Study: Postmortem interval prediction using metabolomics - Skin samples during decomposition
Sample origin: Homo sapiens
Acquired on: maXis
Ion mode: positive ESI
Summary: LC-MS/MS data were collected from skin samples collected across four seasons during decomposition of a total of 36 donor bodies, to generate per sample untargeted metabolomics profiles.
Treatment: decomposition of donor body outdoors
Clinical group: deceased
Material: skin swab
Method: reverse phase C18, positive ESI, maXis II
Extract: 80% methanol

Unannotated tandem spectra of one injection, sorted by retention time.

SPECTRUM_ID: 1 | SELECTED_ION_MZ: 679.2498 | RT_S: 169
m/z,相対強度
365.1350,999
337.1049,681
366.1421,325
338.1073,193
217.1294,142
365.0568,140
337.1917,124
185.1257,118
336.9714,109
367.1428,109
387.1954,104
145.0681,98
291.1224,94
165.0290,89
$$$$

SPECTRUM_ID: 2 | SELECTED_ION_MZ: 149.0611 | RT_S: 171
m/z,相対強度
149.0596,999
149.0252,174
149.0996,145
149.3927,35
$$$$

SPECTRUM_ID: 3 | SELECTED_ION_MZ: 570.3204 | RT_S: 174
m/z,相対強度
570.3245,999
361.1559,367
184.0692,262
464.1947,251
189.0740,224
362.1669,217
285.0594,213
253.0383,210
143.0873,199
191.1154,196
481.1938,192
343.1252,189
313.1286,175
306.0795,171
$$$$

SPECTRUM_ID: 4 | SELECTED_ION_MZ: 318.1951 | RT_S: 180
m/z,相対強度
177.1060,999
89.0571,663
133.0922,545
133.0767,258
228.0175,207
221.1375,191
105.0281,165
106.0352,134
143.0662,129
177.0629,127
195.1279,127
283.1632,120
151.0979,118
239.0920,118
$$$$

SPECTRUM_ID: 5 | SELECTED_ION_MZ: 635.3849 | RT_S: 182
m/z,相対強度
635.3759,999
89.0578,231
321.1299,229
177.1156,218
221.1206,183
353.2155,183
221.1418,176
293.1382,163
337.1060,163
283.1755,161
437.2492,150
327.1895,141
133.0588,139
123.0736,135
$$$$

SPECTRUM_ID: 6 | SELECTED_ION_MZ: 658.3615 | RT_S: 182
m/z,相対強度
319.1512,999
337.0993,889
81.0358,812
183.0793,746
437.0760,735
378.1628,647
510.2745,647
169.0485,615
407.4330,593
228.0598,582
274.1385,571
177.0898,527
217.0820,505
391.0460,505
$$$$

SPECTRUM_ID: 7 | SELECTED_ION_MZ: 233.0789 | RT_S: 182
m/z,相対強度
233.0750,999
111.0747,154
215.1335,145
$$$$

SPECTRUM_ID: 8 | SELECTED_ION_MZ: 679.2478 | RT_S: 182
m/z,相対強度
365.1337,999
337.1055,295
366.1352,168
257.0605,69
366.0788,65
517.1464,64
368.1719,62
596.1877,62
219.1468,59
337.0470,59
338.1073,58
366.2042,58
663.3793,58
367.0697,53
$$$$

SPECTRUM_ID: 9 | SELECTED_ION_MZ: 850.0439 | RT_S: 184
m/z,相対強度
807.9966,999
675.9329,192
807.8837,179
809.0270,159
232.9045,146
299.9200,142
193.0969,138
267.1659,132
197.0826,128
221.9508,122
746.1176,119
329.9112,113
167.0685,109
535.1509,107
$$$$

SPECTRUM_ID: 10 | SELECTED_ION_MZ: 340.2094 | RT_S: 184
m/z,相対強度
133.0867,999
177.1133,687
89.0602,350
283.1763,172
154.0875,160
338.1012,151
239.1482,150
99.0445,97
115.0798,97
303.1846,95
181.0438,92
221.1412,88
331.2137,87
134.0912,84
$$$$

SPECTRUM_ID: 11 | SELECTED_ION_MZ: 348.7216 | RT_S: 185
m/z,相対強度
133.0854,999
178.0845,183
189.1177,183
103.0383,180
289.1160,180
89.0424,171
206.1481,171
165.0934,168
330.2163,168
167.0712,165
161.0936,162
198.1493,140
177.1161,137
243.1572,131
$$$$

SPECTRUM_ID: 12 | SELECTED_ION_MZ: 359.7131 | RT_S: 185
m/z,相対強度
163.0788,999
89.0571,237
133.0786,200
105.0342,190
163.0486,173
199.0903,131
232.1337,131
89.0245,115
135.0825,115
177.1146,113
137.0661,106
210.1357,105
91.0671,96
351.1758,94
$$$$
